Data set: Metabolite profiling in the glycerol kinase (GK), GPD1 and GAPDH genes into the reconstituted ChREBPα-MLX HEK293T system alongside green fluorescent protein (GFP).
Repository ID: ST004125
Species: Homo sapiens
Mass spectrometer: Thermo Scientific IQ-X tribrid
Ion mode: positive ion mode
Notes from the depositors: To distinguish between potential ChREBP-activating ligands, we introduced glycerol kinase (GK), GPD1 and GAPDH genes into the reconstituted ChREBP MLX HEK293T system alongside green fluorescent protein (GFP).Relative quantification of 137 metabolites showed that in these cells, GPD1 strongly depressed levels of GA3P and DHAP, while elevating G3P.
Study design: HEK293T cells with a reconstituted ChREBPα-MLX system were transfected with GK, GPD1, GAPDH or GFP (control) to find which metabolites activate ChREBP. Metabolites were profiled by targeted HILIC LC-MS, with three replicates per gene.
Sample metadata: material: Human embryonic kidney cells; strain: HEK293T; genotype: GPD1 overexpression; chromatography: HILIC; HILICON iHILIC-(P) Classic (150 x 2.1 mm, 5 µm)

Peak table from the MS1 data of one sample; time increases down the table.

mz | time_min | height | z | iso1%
582.710 | 15.24 | 9.0e4 | - | -
660.684 | 15.24 | 8.7e4 | - | -
438.725 | 15.24 | 8.1e4 | - | -
560.664 | 15.24 | 7.8e4 | - | -
536.683 | 15.24 | 7.8e4 | - | -
478.717 | 15.24 | 7.7e4 | - | -
492.693 | 15.24 | 7.7e4 | - | -
338.833 | 15.24 | 7.1e4 | - | -
362.813 | 15.24 | 6.6e4 | - | -
744.667 | 15.24 | 6.3e4 | - | -
522.707 | 15.24 | 6.2e4 | - | -
484.752 | 15.24 | 5.8e4 | - | -
562.726 | 15.24 | 5.8e4 | - | -
782.622 | 15.24 | 5.6e4 | - | -
598.684 | 15.24 | 5.4e4 | - | -
500.726 | 15.24 | 5.4e4 | - | -
682.666 | 15.24 | 5.2e4 | - | -
620.666 | 15.24 | 4.9e4 | - | -
98.926 | 15.24 | 4.6e4 | - | -
658.622 | 15.24 | 4.2e4 | - | -
662.682 | 15.24 | 4.2e4 | - | -
720.622 | 15.24 | 4.2e4 | - | -
784.621 | 15.24 | 4.1e4 | - | -
538.682 | 15.24 | 4.1e4 | - | -
624.727 | 15.24 | 4.0e4 | - | -
646.709 | 15.24 | 3.9e4 | - | -
462.770 | 15.24 | 3.9e4 | - | -
327.194 | 15.24 | 3.6e4 | - | -
276.832 | 15.27 | 5.5e5 | - | -
234.840 | 15.27 | 2.7e5 | - | -
370.755 | 15.27 | 2.3e5 | - | -
376.789 | 15.27 | 1.7e5 | - | -
278.830 | 15.27 | 1.6e5 | - | -
180.872 | 15.27 | 1.5e5 | - | -
414.745 | 15.27 | 1.2e5 | - | -
176.868 | 15.27 | 9.8e4 | - | -
372.753 | 15.27 | 9.1e4 | - | -
176.867 | 15.27 | 7.9e4 | - | -
476.745 | 15.27 | 7.2e4 | - | -
378.787 | 15.27 | 6.7e4 | - | -
574.639 | 15.27 | 6.5e4 | - | -
576.702 | 15.27 | 5.1e4 | - | -
416.743 | 15.27 | 4.9e4 | - | -
514.701 | 15.27 | 4.7e4 | - | -
452.701 | 15.27 | 4.3e4 | - | -
798.596 | 15.27 | 4.1e4 | - | -
318.785 | 15.27 | 4.1e4 | - | -
494.692 | 15.27 | 4.0e4 | - | -
760.640 | 15.27 | 3.8e4 | - | -
698.640 | 15.27 | 3.8e4 | - | -
638.702 | 15.29 | 4.7e4 | - | -
94.934 | 15.29 | 4.6e4 | - | -
676.658 | 15.29 | 3.8e4 | - | -
124.087 | 15.43 | 8.1e4 | - | -
74.097 | 15.51 | 6.9e5 | - | -
147.113 | 15.54 | 5.6e4 | - | -
144.982 | 15.65 | 9.2e4 | - | -
84.081 | 15.65 | 3.6e4 | - | -
81.045 | 15.67 | 5.4e4 | - | -
168.946 | 15.73 | 2.7e5 | - | -
184.920 | 15.73 | 2.5e5 | - | -
250.892 | 15.73 | 1.9e5 | - | -
104.107 | 15.73 | 1.5e5 | - | -
290.885 | 15.73 | 1.3e5 | - | -
184.074 | 15.73 | 8.7e4 | - | -
306.859 | 15.73 | 7.5e4 | - | -
146.926 | 15.73 | 6.9e4 | - | -
162.113 | 15.73 | 6.3e4 | - | -
250.082 | 15.73 | 5.8e4 | - | -
234.077 | 15.73 | 4.9e4 | - | -
224.913 | 15.73 | 3.6e4 | - | -
171.149 | 15.81 | 5.7e5 | - | -
123.055 | 15.81 | 5.2e5 | - | -
146.981 | 15.84 | 4.0e4 | - | -
184.920 | 15.89 | 2.0e5 | - | -
168.946 | 15.89 | 1.9e5 | - | -
250.892 | 15.89 | 1.2e5 | - | -
290.885 | 15.89 | 9.3e4 | - | -
162.113 | 15.89 | 8.5e4 | - | -
146.926 | 15.89 | 4.9e4 | - | -
146.165 | 15.92 | 1.6e5 | - | -
198.209 | 15.97 | 4.2e4 | - | -
146.081 | 15.97 | 3.6e4 | - | -
132.102 | 16.00 | 1.4e5 | - | -
168.066 | 16.00 | 4.1e4 | - | -
70.065 | 16.00 | 3.8e4 | - | -
128.954 | 16.05 | 3.3e5 | - | -
168.946 | 16.05 | 6.8e4 | - | -
166.087 | 16.05 | 6.0e4 | - | -
290.885 | 16.05 | 4.3e4 | - | -
234.918 | 16.05 | 4.0e4 | - | -
266.056 | 16.11 | 9.1e4 | - | -
308.092 | 16.24 | 5.2e4 | - | -
130.086 | 16.24 | 4.4e4 | - | -
172.153 | 16.27 | 5.5e4 | - | -
120.066 | 16.38 | 2.2e5 | - | -
152.022 | 16.38 | 5.3e4 | - | -
226.144 | 16.49 | 4.0e4 | - | -
212.165 | 16.52 | 8.6e4 | 1 | 14
279.094 | 16.60 | 5.6e4 | - | -
132.077 | 16.68 | 3.4e5 | - | -
128.071 | 16.76 | 1.5e5 | - | -
202.181 | 16.79 | 8.3e4 | - | -
132.077 | 16.81 | 7.0e5 | - | -
90.055 | 16.81 | 1.8e5 | - | -
128.954 | 16.81 | 1.6e5 | - | -
162.113 | 16.81 | 4.5e4 | - | -
88.112 | 16.84 | 1.2e5 | 1 | 7
74.060 | 16.90 | 6.6e4 | - | -
102.128 | 16.95 | 1.7e5 | - | -
371.317 | 17.00 | 7.1e4 | - | -
158.154 | 17.06 | 7.0e4 | - | -
208.170 | 17.09 | 1.3e5 | 1 | 15
112.087 | 17.11 | 6.0e4 | - | -
100.112 | 17.11 | 5.6e4 | - | -
199.181 | 17.14 | 2.7e5 | - | -
102.055 | 17.19 | 6.1e4 | - | -
172.116 | 17.19 | 3.6e4 | - | -
99.055 | 17.22 | 1.0e5 | - | -
95.061 | 17.22 | 8.9e4 | 1 | 6
125.071 | 17.22 | 7.8e4 | - | -
72.081 | 17.22 | 6.6e4 | - | -
119.090 | 17.22 | 6.1e4 | - | -
126.055 | 17.22 | 5.2e4 | - | -
86.060 | 17.22 | 4.5e4 | - | -
96.045 | 17.22 | 3.8e4 | - | -
90.091 | 17.25 | 1.7e5 | - | -
97.991 | 17.28 | 4.2e4 | - | -
310.202 | 17.36 | 5.1e4 | 1 | 21
194.118 | 17.38 | 8.5e4 | - | -
88.076 | 17.41 | 1.3e5 | - | -
104.071 | 17.44 | 2.7e5 | - | -
132.077 | 17.49 | 3.8e5 | - | -
132.077 | 17.63 | 5.2e5 | - | -
136.062 | 17.63 | 2.3e5 | - | -
129.066 | 17.63 | 6.2e4 | - | -
162.113 | 17.63 | 3.8e4 | - | -
279.160 | 17.68 | 4.1e4 | - | -
149.024 | 17.71 | 5.1e4 | - | -
306.265 | 17.71 | 3.9e4 | - | -
241.155 | 17.74 | 4.3e4 | - | -
163.133 | 17.74 | 4.2e4 | - | -
268.105 | 17.77 | 2.4e5 | - | -
155.155 | 17.77 | 3.9e4 | - | -
171.138 | 17.79 | 1.3e5 | - | -
117.074 | 17.79 | 4.5e4 | - | -
74.097 | 17.82 | 7.1e5 | - | -
289.238 | 17.82 | 1.6e5 | - | -
194.154 | 17.82 | 6.5e4 | 1 | 15
144.066 | 17.85 | 3.6e4 | - | -
74.097 | 17.93 | 6.4e5 | - | -
171.113 | 17.93 | 4.3e5 | - | -
250.052 | 17.93 | 1.8e5 | - | -
123.041 | 17.93 | 1.8e5 | - | -
239.139 | 17.93 | 1.0e5 | - | -
284.197 | 17.93 | 4.8e4 | - | -
111.055 | 17.93 | 4.6e4 | - | -
194.085 | 17.96 | 1.3e5 | 1 | 10
